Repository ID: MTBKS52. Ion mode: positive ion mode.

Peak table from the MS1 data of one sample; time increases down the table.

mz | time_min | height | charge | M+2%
186.957 | 2.52 | 1.3e1 | - | -
120.352 | 2.55 | 5.2e1 | - | -
745.380 | 2.55 | 4.7e1 | - | -
338.100 | 2.55 | 2.1e1 | - | -
276.160 | 2.55 | 1.2e1 | - | -
149.064 | 2.56 | 5.9e1 | - | -
137.064 | 2.59 | 5.3e1 | - | -
158.968 | 2.60 | 3.9e1 | - | -
155.010 | 2.60 | 2.3e1 | - | -
478.252 | 2.60 | 9.1e0 | - | -
111.025 | 2.63 | 1.6e1 | - | -
308.099 | 2.64 | 3.3e1 | - | -
261.053 | 2.66 | 3.8e1 | - | -
382.184 | 2.66 | 3.5e1 | - | -
213.168 | 2.66 | 1.3e1 | - | -
195.127 | 2.66 | 2.9e1 | - | -
128.959 | 2.66 | 2.8e1 | - | -
130.970 | 2.66 | 2.1e1 | - | -
132.105 | 2.66 | 1.7e1 | - | -
143.967 | 2.68 | 1.2e1 | - | -
113.967 | 2.70 | 4.1e1 | - | -
258.081 | 2.71 | 2.7e1 | - | -
102.097 | 2.71 | 2.2e1 | - | -
422.166 | 2.71 | 1.6e1 | - | -
304.194 | 2.72 | 2.1e1 | - | -
111.023 | 2.72 | 1.5e1 | - | -
272.169 | 2.72 | 1.3e1 | - | -
408.176 | 2.72 | 8.1e0 | - | -
173.135 | 2.73 | 4.7e1 | - | -
406.155 | 2.73 | 8.1e0 | - | -
166.094 | 2.76 | 1.7e1 | - | -
331.206 | 2.76 | 1.4e1 | - | -
259.054 | 2.77 | 3.0e1 | - | -
158.087 | 2.77 | 2.0e1 | - | -
516.243 | 2.78 | 3.9e1 | - | -
242.158 | 2.78 | 3.8e1 | - | -
155.007 | 2.78 | 2.5e1 | - | -
120.081 | 2.79 | 1.1e1 | - | -
186.971 | 2.81 | 2.1e1 | - | -
142.967 | 2.81 | 1.0e1 | - | -
259.047 | 2.83 | 2.6e1 | - | -
128.955 | 2.84 | 3.5e1 | - | -
132.105 | 2.85 | 4.5e1 | - | -
158.966 | 2.85 | 3.9e1 | - | -
220.057 | 2.85 | 1.5e1 | - | -
231.974 | 2.85 | 1.4e1 | - | -
132.109 | 2.86 | 3.2e1 | - | -
816.412 | 2.88 | 1.6e1 | - | -
115.971 | 2.88 | 1.0e1 | - | -
379.136 | 2.88 | 9.1e0 | - | -
235.152 | 2.90 | 4.8e1 | - | -
344.182 | 2.90 | 1.8e1 | - | -
520.271 | 2.90 | 1.0e1 | - | -
326.226 | 2.91 | 9.3e0 | - | -
360.226 | 2.92 | 3.6e1 | - | -
477.234 | 2.92 | 1.3e1 | - | -
470.150 | 2.93 | 1.2e1 | - | -
335.122 | 2.93 | 4.9e1 | - | -
229.161 | 2.94 | 4.2e1 | - | -
114.976 | 2.94 | 8.1e0 | - | -
348.093 | 2.96 | 9.9e0 | - | -
128.958 | 2.97 | 2.5e1 | - | -
158.966 | 2.98 | 4.8e1 | - | -
201.014 | 2.98 | 1.5e1 | - | -
115.966 | 2.99 | 9.1e0 | - | -
155.010 | 3.00 | 3.0e1 | - | -
130.972 | 3.01 | 2.7e1 | - | -
102.094 | 3.04 | 2.4e1 | - | -
302.212 | 3.05 | 3.7e1 | - | -
217.072 | 3.05 | 1.8e1 | - | -
155.005 | 3.06 | 2.9e1 | - | -
111.022 | 3.06 | 2.2e1 | - | -
112.022 | 3.08 | 9.1e0 | - | -
139.969 | 3.09 | 8.1e0 | - | -
757.199 | 3.10 | 1.8e1 | - | -
158.969 | 3.11 | 5.5e1 | - | -
100.513 | 3.12 | 8.1e0 | - | -
700.171 | 3.14 | 2.7e1 | - | -
130.971 | 3.14 | 2.1e1 | - | -
461.254 | 3.14 | 1.3e1 | - | -
112.022 | 3.15 | 8.1e0 | - | -
128.956 | 3.16 | 3.3e1 | - | -
201.017 | 3.16 | 9.1e0 | - | -
114.976 | 3.17 | 1.1e1 | - | -
263.154 | 3.20 | 3.4e1 | - | -
203.091 | 3.20 | 9.1e0 | - | -
595.221 | 3.20 | 2.0e1 | - | -
110.022 | 3.20 | 9.1e0 | - | -
411.102 | 3.22 | 2.7e1 | - | -
308.172 | 3.22 | 2.3e1 | - | -
140.051 | 3.23 | 2.2e1 | - | -
743.213 | 3.23 | 1.8e1 | - | -
177.058 | 3.23 | 1.5e1 | - | -
599.183 | 3.24 | 3.0e1 | - | -
111.022 | 3.25 | 2.3e1 | - | -
155.010 | 3.27 | 2.6e1 | - | -
342.220 | 3.27 | 1.9e1 | - | -
113.968 | 3.28 | 5.2e1 | - | -
494.175 | 3.29 | 3.0e1 | - | -
112.969 | 3.29 | 8.6e0 | - | -
